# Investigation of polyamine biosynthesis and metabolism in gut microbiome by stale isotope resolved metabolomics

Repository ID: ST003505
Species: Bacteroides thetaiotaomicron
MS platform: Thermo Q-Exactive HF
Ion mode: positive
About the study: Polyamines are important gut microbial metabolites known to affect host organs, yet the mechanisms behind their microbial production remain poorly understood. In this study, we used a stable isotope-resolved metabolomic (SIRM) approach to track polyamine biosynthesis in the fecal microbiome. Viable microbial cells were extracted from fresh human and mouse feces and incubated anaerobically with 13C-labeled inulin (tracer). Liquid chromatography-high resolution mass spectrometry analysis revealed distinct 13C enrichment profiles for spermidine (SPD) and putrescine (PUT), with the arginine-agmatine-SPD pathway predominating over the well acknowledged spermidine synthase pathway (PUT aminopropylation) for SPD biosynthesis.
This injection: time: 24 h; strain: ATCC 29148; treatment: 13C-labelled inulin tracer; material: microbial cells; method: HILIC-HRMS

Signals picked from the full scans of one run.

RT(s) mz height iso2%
1035 118.087 4.2e6 -
1035 59.061 3.7e6 -
1037 118.087 3.9e6 -
1037 59.061 3.4e6 -
1040 88.076 7.3e6 -
1042 118.087 4.0e6 -
1042 214.130 2.1e7 -
1042 100.076 1.1e7 -
1042 88.076 7.8e6 -
1045 118.087 4.1e6 -
1047 59.061 3.1e6 -
1048 102.128 4.6e6 -
1048 118.087 4.4e6 -
1048 244.141 3.9e6 -
1048 59.061 3.5e6 -
1049 59.061 3.2e6 -
1053 100.076 1.1e7 -
1053 59.061 3.2e6 -
1054 100.076 1.1e7 -
1054 88.076 7.6e6 -
1056 59.061 3.3e6 -
1057 118.087 4.1e6 -
1057 59.061 3.1e6 -
1058 59.061 2.9e6 -
1058 88.076 7.6e6 -
1058 59.061 3.1e6 -
1059 118.087 3.9e6 -
1063 88.076 7.4e6 -
1063 118.087 3.9e6 -
1063 59.061 3.2e6 -
1064 100.076 1.1e7 -
1065 88.076 7.4e6 -
1066 118.087 3.9e6 -
1068 59.061 3.0e6 -
1070 118.087 4.0e6 -
1071 100.076 1.1e7 -
1071 88.076 7.8e6 -
1072 59.061 3.0e6 -
1072 100.076 1.0e7 -
1073 118.087 3.7e6 -
1074 88.076 7.2e6 -
1075 59.061 2.7e6 -
1078 88.076 7.2e6 -
1079 118.087 4.0e6 -
1082 88.076 7.1e6 -
1082 59.061 2.9e6 -
1083 88.076 7.5e6 -
1088 118.087 3.8e6 -
1088 88.076 7.3e6 -
1089 118.087 4.2e6 -
1089 59.061 2.9e6 -
1092 88.076 7.3e6 -
1093 100.076 1.0e7 -
1093 88.076 7.2e6 -
1095 118.087 3.9e6 -
1099 59.061 2.8e6 -
1099 88.076 7.2e6 -
1101 88.076 7.0e6 -
1102 118.087 3.8e6 -
1103 118.087 3.9e6 -
1105 88.076 7.3e6 -
1105 100.076 1.0e7 -
1108 88.076 7.3e6 -
1109 88.076 7.2e6 -
1117 100.076 1.0e7 -
1118 88.076 7.2e6 -
1118 118.087 3.9e6 -
1119 88.076 7.1e6 -
1123 88.076 7.1e6 -
1124 88.076 7.2e6 -
1124 118.087 3.9e6 -
1127 88.076 7.0e6 -
1129 88.076 7.1e6 -
1130 88.076 7.2e6 -
1132 118.087 3.7e6 -
1133 100.076 1.0e7 -
1133 88.076 7.2e6 -
1136 100.076 1.0e7 -
1139 118.087 3.9e6 -
1141 88.076 7.1e6 -
1142 88.076 6.9e6 -
1143 100.076 9.8e6 -
1144 88.076 7.1e6 -
1148 118.087 3.8e6 -
1148 88.076 7.0e6 -
1151 88.076 7.1e6 -
1151 118.087 3.7e6 -
1154 88.076 7.0e6 -
1154 118.087 3.7e6 -
1156 88.076 7.0e6 -
1158 88.076 7.1e6 -
1159 100.076 9.9e6 -
1162 88.076 7.2e6 -
1165 118.087 3.9e6 -
1166 100.076 9.9e6 -
1166 88.076 7.1e6 -
1168 118.087 3.7e6 -
1169 88.076 6.9e6 -
1171 118.087 3.6e6 -
1171 88.076 7.2e6 -
1173 102.128 3.8e6 -
1174 118.087 3.5e6 -
1177 88.076 6.9e6 -
1180 118.087 3.7e6 -
1181 88.076 7.0e6 -
1182 100.076 9.8e6 -
1183 118.087 3.6e6 -
1184 118.087 3.5e6 -
1185 88.076 7.0e6 -
1186 118.087 3.6e6 -
1190 118.087 3.6e6 -
1191 100.076 9.8e6 -
1191 118.087 3.7e6 -
1193 100.076 9.5e6 -
1197 88.076 6.9e6 -
1200 88.076 7.0e6 -
1202 88.076 7.1e6 -
1202 100.076 9.9e6 -
1205 88.076 7.0e6 -
1207 88.076 7.0e6 -
1210 88.076 6.6e6 -
1212 88.076 7.0e6 -
1213 118.087 3.5e6 -
1214 102.128 3.3e6 -
1215 88.076 7.0e6 -
1216 118.087 3.6e6 -
1217 88.076 7.1e6 -
1222 88.076 6.9e6 -
1224 88.076 7.0e6 -
1226 100.076 1.0e7 -
1227 118.087 3.6e6 -
1227 88.076 7.0e6 -
1229 88.076 6.9e6 -
1233 118.087 3.6e6 -
1236 88.076 6.8e6 -
1238 88.076 7.1e6 -
1241 118.087 3.6e6 -
1243 88.076 6.8e6 -
1245 88.076 6.9e6 -
1245 102.128 3.6e6 -
1250 88.076 6.9e6 -
1251 100.076 9.7e6 -
1251 88.076 6.9e6 -
1254 102.128 3.5e6 -
1254 118.087 3.5e6 -
1255 88.076 6.8e6 -
1256 88.076 6.9e6 -
1256 102.128 3.4e6 -
1258 100.076 9.6e6 -
1258 88.076 6.9e6 -
1258 102.128 3.4e6 -
1259 88.076 6.6e6 -
1260 118.087 3.4e6 -
